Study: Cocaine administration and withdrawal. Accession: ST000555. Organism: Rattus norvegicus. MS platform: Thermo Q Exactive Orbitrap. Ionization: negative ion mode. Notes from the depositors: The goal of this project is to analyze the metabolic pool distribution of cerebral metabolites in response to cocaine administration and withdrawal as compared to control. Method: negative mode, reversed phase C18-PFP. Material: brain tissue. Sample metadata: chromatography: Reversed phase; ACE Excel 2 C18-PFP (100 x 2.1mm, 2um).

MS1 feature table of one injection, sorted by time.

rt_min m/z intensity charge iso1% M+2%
3.37 326.3 5.1e3 - - -
3.39 431.2 1.9e4 1 17 -
3.39 796.6 7.5e3 - - -
3.39 460.3 1.4e4 1 30 12
3.39 292.2 1.1e4 1 17 -
3.40 322.2 1.1e4 1 35 -
3.41 605.1 8.0e3 - - -
3.43 787.6 7.2e3 - - -
3.44 281.2 1.8e4 1 22 -
3.44 324.3 1.3e4 - - -
3.44 935.3 9.6e3 - - -
3.44 828.7 6.0e3 - - -
3.44 451.3 5.5e3 - - -
3.45 996.0 8.9e3 - - -
3.45 393.2 6.0e3 - - -
3.45 752.2 5.7e3 - - -
3.45 783.2 5.3e3 - - -
3.45 818.6 5.2e3 - - -
3.46 809.6 1.6e4 1 31 -
3.46 993.9 1.5e4 1 36 -
3.46 866.7 1.2e4 - - -
3.46 861.8 8.7e3 - - -
3.46 982.7 5.6e3 1 49 -
3.46 825.3 5.3e3 - - -
3.47 851.2 2.4e4 - - -
3.47 850.6 2.0e4 1 32 -
3.47 978.7 1.1e4 1 61 -
3.47 634.5 1.1e4 1 27 -
3.47 989.8 9.4e3 1 48 -
3.47 947.7 8.7e3 - - -
3.47 381.3 8.5e3 1 33 -
3.47 925.5 7.5e3 - - -
3.47 948.4 7.2e3 - - -
3.47 861.5 6.9e3 - - -
3.47 938.1 5.2e3 - - -
3.47 893.9 1.7e4 - - -
3.47 824.8 1.1e4 - - -
3.47 905.9 1.0e4 1 38 -
3.47 926.5 7.2e3 1 61 -
3.47 905.0 5.4e3 - - -
3.47 916.8 5.3e3 1 68 -
3.48 938.9 6.5e3 - - -
3.49 329.2 3.9e4 1 20 -
3.49 386.3 7.8e3 - - -
3.51 734.3 2.0e4 - - -
3.51 801.6 7.4e3 - - -
3.51 778.1 9.6e3 - - -
3.51 323.2 9.4e3 - - -
3.51 798.8 8.7e3 - - -
3.51 239.0 6.8e3 - - -
3.52 723.3 1.2e4 - - -
3.52 195.1 1.2e4 1 16 -
3.53 849.7 2.4e4 - - -
3.53 679.5 1.0e4 1 22 -
3.53 965.0 5.3e3 - - -
3.54 375.1 1.5e4 1 21 -
3.54 708.6 1.2e4 1 27 -
3.54 774.1 1.1e4 - - -
3.54 415.3 1.0e4 1 33 -
3.54 873.1 9.2e3 - - -
3.54 207.2 8.2e3 - - -
3.54 618.9 5.4e3 - - -
3.55 773.6 7.5e3 - - -
3.55 377.2 5.7e3 1 41 -
3.55 897.1 5.3e3 - - -
3.56 742.4 5.5e3 - - -
3.57 669.4 5.2e3 - - -
3.58 598.3 1.1e4 - - -
3.58 997.6 1.0e4 - - -
3.59 748.0 1.6e4 - - -
3.59 798.9 4.1e4 1 13 -
3.59 638.9 2.0e4 - - -
3.59 375.1 1.1e4 - - -
3.59 892.0 6.4e3 1 52 -
3.59 997.2 5.5e3 1 50 -
3.61 452.4 3.1e4 1 27 6
3.61 510.5 5.1e3 - - -
3.62 527.1 2.5e4 1 36 9
3.62 487.4 1.8e4 1 39 -
3.62 473.4 1.3e4 1 49 15
3.62 457.3 9.3e3 1 40 -
3.62 909.3 8.7e3 1 61 27
3.62 489.4 8.2e3 1 43 22
3.62 228.9 5.9e3 - - -
3.62 534.8 5.5e3 - - -
3.63 816.2 9.3e3 - - -
3.63 900.4 5.1e3 - - -
3.64 794.9 1.0e4 1 43 -
3.64 428.3 9.3e3 - - -
3.65 794.5 7.6e3 1 35 26
3.66 860.8 7.7e3 - - -
3.66 321.2 5.4e3 - - -
3.67 410.2 2.9e4 1 25 6
3.67 271.1 1.3e4 - - -
3.67 243.2 6.1e3 - - -
3.67 279.2 5.3e3 - - -
3.67 221.1 6.7e3 - - -
3.67 676.5 5.9e3 - - -
3.67 272.2 5.8e3 - - -
3.67 984.4 5.4e3 1 66 -
3.68 903.5 1.8e4 1 45 15
3.68 899.3 5.7e3 - - -
3.69 934.3 2.3e4 1 24 6
3.69 915.8 1.6e4 1 38 -
3.69 669.2 8.0e3 1 36 17
3.69 926.7 7.0e3 1 66 -
3.70 405.2 1.6e4 1 31 -
3.70 944.7 9.2e3 - - -
3.70 197.1 8.6e3 - - -
3.70 408.2 6.8e3 - - -
3.71 143.1 1.8e4 - - -
3.71 945.3 7.1e3 - - -
3.71 325.3 5.7e3 - - -
3.72 881.7 2.9e4 - - -
3.72 682.2 6.3e3 - - -
3.72 380.2 5.4e3 - - -
3.73 879.3 7.1e3 1 36 -
3.73 777.4 6.2e3 - - -
3.74 881.4 1.5e4 1 45 -
3.74 806.0 9.0e3 - - -
3.75 257.2 4.6e4 1 16 -
3.75 589.3 8.1e3 - - -
3.75 283.2 7.1e3 - - -
3.76 997.8 1.6e4 1 50 -
3.76 905.2 7.9e3 1 50 -
3.76 802.7 1.1e4 - - -
3.76 250.7 7.3e3 - - -
3.77 241.1 2.1e4 1 24 -
3.77 802.2 1.3e4 - - -
3.77 751.6 8.4e3 1 20 18
3.77 341.2 7.6e3 1 28 -
3.77 601.3 6.0e3 - - -
3.77 837.3 5.6e3 - - -
3.78 641.7 1.1e4 - - -
3.79 872.6 5.9e3 - - -
3.79 419.2 5.6e3 - - -
3.80 831.0 2.1e4 1 9 -
3.80 984.7 8.9e3 1 57 -
3.80 198.2 6.0e3 - - -
3.81 973.8 3.1e4 1 30 -
3.81 969.1 7.0e3 - - -
3.81 479.3 6.1e3 - - -
3.81 869.5 3.8e4 1 46 17
3.81 614.8 1.4e4 - - -
3.81 820.4 1.1e4 - - -
3.81 615.5 7.4e3 1 21 -
3.81 780.0 6.9e3 - - -
3.81 454.3 6.6e3 - - -
3.82 950.6 1.2e4 - - -
3.82 764.3 7.9e3 - - -
3.82 994.5 7.8e3 1 74 -
3.83 457.2 4.9e4 1 42 14
3.83 228.3 5.7e3 - - -
3.84 887.9 2.1e4 - - -
3.85 665.6 2.9e4 - - -
3.85 999.6 8.5e3 - - -
3.85 532.3 6.9e3 1 35 -
3.86 987.7 3.0e4 1 47 15
3.86 281.2 1.6e4 1 20 -
3.86 249.1 1.1e4 1 23 -
3.86 494.3 8.8e3 1 29 -
3.86 601.4 7.6e3 1 52 30
3.86 364.1 2.7e4 1 24 -
3.86 999.1 1.3e4 - - -
3.86 998.6 8.1e3 - - -
3.86 708.3 6.9e3 - - -
3.87 749.0 8.7e3 1 20 -
3.88 762.4 1.0e4 - - -
3.88 363.2 9.1e3 - - -
3.88 570.3 8.4e3 1 33 -
3.88 761.4 5.2e3 - - -
3.88 609.6 5.1e3 1 36 -
3.89 477.4 3.0e4 1 28 -
3.89 346.1 1.3e4 1 24 -
3.89 650.5 1.1e4 1 27 -
3.89 279.2 9.7e3 - - -
3.89 808.8 7.6e3 - - -
3.89 813.2 7.4e3 - - -
3.89 430.3 6.4e3 - - -
3.89 499.4 9.5e3 1 39 22
3.89 808.1 7.6e3 - - -
3.89 813.6 7.6e3 1 37 -
3.89 513.3 5.5e3 - - -
3.90 795.7 1.7e4 - - -
3.91 597.0 3.7e4 1 15 -
3.91 250.7 1.7e4 - - -
3.91 885.1 1.1e4 1 34 -
3.91 411.3 6.0e3 - - -
3.92 796.5 1.6e4 - - -
3.92 373.3 1.2e4 - - -
3.93 269.1 3.8e4 1 13 -
3.93 863.9 2.4e4 1 20 -
3.93 912.3 5.5e3 - - -
3.93 647.7 4.5e4 1 17 -
3.93 483.2 7.9e3 1 34 -
3.93 150.0 6.3e3 - - -
3.93 228.2 6.0e3 - - -
3.94 690.3 5.4e3 - - -
3.95 852.2 1.0e4 1 74 -
3.95 629.9 6.3e3 - - -
3.95 680.8 5.4e3 - - -
3.96 980.7 2.5e4 1 41 17
3.96 975.3 8.6e3 - - -
3.96 637.0 8.0e3 - - -
3.97 981.3 1.9e4 1 22 -
3.97 265.0 1.8e4 1 13 -
3.97 731.0 1.4e4 - - -
3.97 834.1 8.7e3 - - -
3.97 991.6 7.4e3 1 83 -
3.97 838.1 6.8e3 1 67 -
3.97 787.3 6.5e3 - - -
3.97 411.2 6.5e3 - - -
3.97 834.7 5.4e3 - - -
3.98 670.0 1.2e4 - - -
3.98 838.5 6.9e3 - - -
3.98 584.6 6.7e3 - - -
3.98 242.2 1.6e4 - - -
3.98 670.5 8.2e3 - - -
3.98 243.2 6.1e3 - - -
3.98 469.3 5.1e3 - - -
3.99 274.2 1.8e4 1 24 -
4.00 444.3 1.4e4 1 27 -
4.00 298.2 1.0e4 - - -
4.00 897.3 6.5e3 - - -
4.00 403.3 5.1e3 - - -
4.01 895.9 1.0e4 - - -
4.01 862.7 1.1e4 1 39 -
4.01 647.0 5.9e3 - - -
4.03 930.5 2.1e4 - - -
4.03 392.3 1.8e4 1 32 -
4.03 766.4 1.5e4 1 21 -
4.03 697.8 8.9e3 - - -
4.03 282.2 7.1e3 - - -
4.03 680.4 6.8e3 - - -
4.04 780.7 8.0e3 1 38 -
4.04 313.0 7.0e3 - - -
4.05 442.3 9.1e3 1 42 -
4.05 510.2 6.8e3 - - -
4.06 332.2 2.5e4 1 21 -
4.06 940.4 1.0e4 1 56 28
4.06 415.4 8.4e3 - - -
4.06 794.6 7.8e3 - - -
4.06 845.4 1.4e4 - - -
4.07 253.1 1.1e4 - - -
4.07 377.2 1.0e4 1 23 -
4.07 827.6 7.6e3 - - -
4.07 251.0 7.3e3 - - -
4.07 460.6 5.1e3 - - -
4.08 317.2 7.9e3 - - -
4.08 204.1 7.3e3 - - -
4.09 155.1 1.5e4 - - -
4.09 250.6 8.6e3 - - -
4.09 315.1 5.2e3 - - -
4.09 410.3 5.3e3 - - -
4.09 219.2 5.2e3 - - -
4.10 271.2 1.8e4 1 29 -
4.10 614.8 1.5e4 - - -
4.10 637.2 1.0e4 - - -
4.10 571.2 7.2e3 - - -
4.10 313.3 5.4e3 - - -
4.11 321.2 1.4e4 1 26 -
4.11 985.0 6.8e3 1 65 -
4.11 458.4 6.6e3 - - -
4.11 547.2 5.9e3 - - -
4.11 529.3 5.2e3 - - -
4.12 531.3 3.5e4 1 31 13
4.12 593.1 9.8e3 - - -
4.12 401.3 7.7e3 - - -
4.12 984.2 6.4e3 - - -
4.12 887.3 5.3e3 - - -
4.12 525.3 5.2e3 - - -
4.12 444.3 4.2e4 1 35 -
4.12 355.2 2.8e4 - - -
4.12 629.0 9.8e3 - - -
4.12 771.0 9.5e3 1 28 -
4.12 930.1 6.1e3 - - -
4.12 604.2 5.4e3 - - -
4.12 815.4 5.3e3 - - -
4.13 274.1 3.8e4 1 17 -
4.13 141.1 1.6e4 1 18 -
4.13 838.8 1.2e4 1 31 -
4.13 305.2 1.1e4 1 24 -
4.13 442.3 7.9e3 - - -
4.13 696.1 6.7e3 - - -
4.14 296.6 2.6e4 - - -
4.14 616.2 1.5e4 1 36 -
4.14 906.4 1.5e4 1 62 -
4.14 870.2 1.3e4 1 30 13
4.14 297.3 1.1e4 1 15 -
4.14 544.4 8.5e3 1 43 -
4.14 679.8 6.6e3 - - -
4.14 638.3 5.4e3 1 48 -
4.15 616.4 9.8e3 1 55 20
4.15 294.1 7.2e3 - - -
4.15 417.3 6.3e3 1 27 -
4.16 410.3 2.8e4 1 29 -
4.16 495.3 1.7e4 1 27 -
4.16 463.4 7.9e3 1 44 -
4.16 127.0 6.6e3 - - -
4.17 466.3 1.2e4 1 30 -
4.17 253.1 6.1e3 - - -
4.17 549.6 5.9e3 - - -
4.17 572.1 5.4e3 1 44 -
4.17 432.4 5.4e3 - - -
4.18 250.7 1.6e4 - - -
4.18 528.4 8.6e3 - - -
4.18 502.3 8.1e3 1 25 30
4.18 524.4 6.0e3 1 36 -
4.18 272.9 5.4e3 - - -
4.19 791.3 1.8e4 - - -
4.19 589.3 9.7e3 1 37 -
4.19 314.2 5.5e3 - - -
4.19 281.1 9.0e3 - - -
4.19 484.4 5.8e3 - - -
4.20 535.5 6.1e3 1 42 -
4.21 471.4 2.8e4 1 30 13
4.21 356.6 6.9e3 - - -
4.21 257.2 6.5e3 - - -
4.22 446.3 4.2e4 1 31 6
4.22 385.1 1.6e4 - - -
4.22 493.4 7.4e3 - - -
4.22 468.4 5.5e3 - - -
4.23 871.8 1.7e4 1 34 -
4.23 307.2 6.6e3 - - -
4.24 414.3 2.7e4 1 29 11
4.24 436.3 5.5e3 - - -
4.24 400.8 5.5e3 - - -
4.25 224.1 5.7e3 - - -
4.25 435.2 5.3e3 - - -
4.27 804.1 2.1e4 - - -
4.27 413.2 9.2e3 - - -
4.27 602.8 8.6e3 - - -
4.27 348.2 7.4e3 - - -
4.27 349.3 5.5e3 - - -
4.28 281.2 2.4e4 1 24 -
4.29 434.1 1.6e4 - - -
4.29 431.2 1.4e4 1 30 -
4.29 456.4 5.7e3 - - -
4.30 334.7 5.4e3 - - -
4.31 549.4 3.5e4 1 37 10
4.31 269.2 5.2e3 - - -
4.31 571.4 6.5e3 1 52 -
4.31 274.2 5.5e3 - - -
4.31 502.3 5.3e3 - - -
4.32 347.3 9.8e3 - - -
4.32 471.4 8.7e3 - - -
4.32 493.3 5.3e3 - - -
4.32 484.4 5.2e3 - - -
4.32 811.2 5.1e3 - - -
4.33 487.3 1.1e4 1 39 -
4.33 299.1 6.1e3 - - -
4.33 404.3 6.1e3 - - -
4.33 401.2 5.4e3 - - -
4.34 400.3 5.9e3 - - -
4.34 423.3 2.0e4 1 33 -
4.34 410.3 1.7e4 1 32 -
4.34 445.3 9.5e3 - - -
4.34 314.2 8.8e3 - - -
4.34 397.2 7.4e3 1 28 -
4.34 467.4 6.5e3 - - -
4.35 414.3 6.5e3 - - -
4.35 467.2 6.1e3 - - -
4.36 745.0 1.4e4 1 19 -
4.38 252.1 1.4e4 - - -
4.38 226.2 1.3e4 - - -
4.38 351.1 1.2e4 1 26 -
4.38 242.2 1.2e4 - - -
4.38 783.6 8.1e3 - - -
4.38 228.4 6.7e3 - - -
4.38 360.2 6.7e3 - - -
4.38 334.3 6.2e3 - - -
4.38 342.1 8.4e3 - - -
4.38 846.9 5.3e3 - - -
4.39 496.9 8.4e3 - - -
4.40 142.2 5.1e4 - - -
4.40 307.3 3.4e4 1 18 -
4.40 391.0 1.7e4 - - -
4.40 206.2 1.1e4 - - -
4.40 413.3 1.1e4 - - -
4.40 615.1 5.3e3 - - -
4.40 616.1 5.2e3 - - -
4.41 331.2 2.4e4 1 20 -
4.42 281.3 3.3e4 - - -
4.42 297.3 1.3e4 1 30 -
4.42 346.1 1.1e4 - - -
4.43 955.2 1.8e4 1 28 -
4.43 295.2 5.4e3 - - -
4.44 350.3 7.8e3 - - -
4.45 970.7 7.0e3 1 45 -
4.45 808.9 5.7e3 - - -
4.46 493.3 2.4e4 1 33 -
4.46 235.2 1.8e4 - - -
4.46 304.2 1.3e4 1 22 -
4.46 187.1 7.0e3 - - -
4.46 528.4 6.7e3 - - -
4.46 154.2 6.4e3 - - -
4.46 466.4 8.4e3 - - -
4.46 239.1 6.8e3 1 25 -
4.47 793.5 6.3e3 - - -
4.48 355.2 1.2e4 - - -
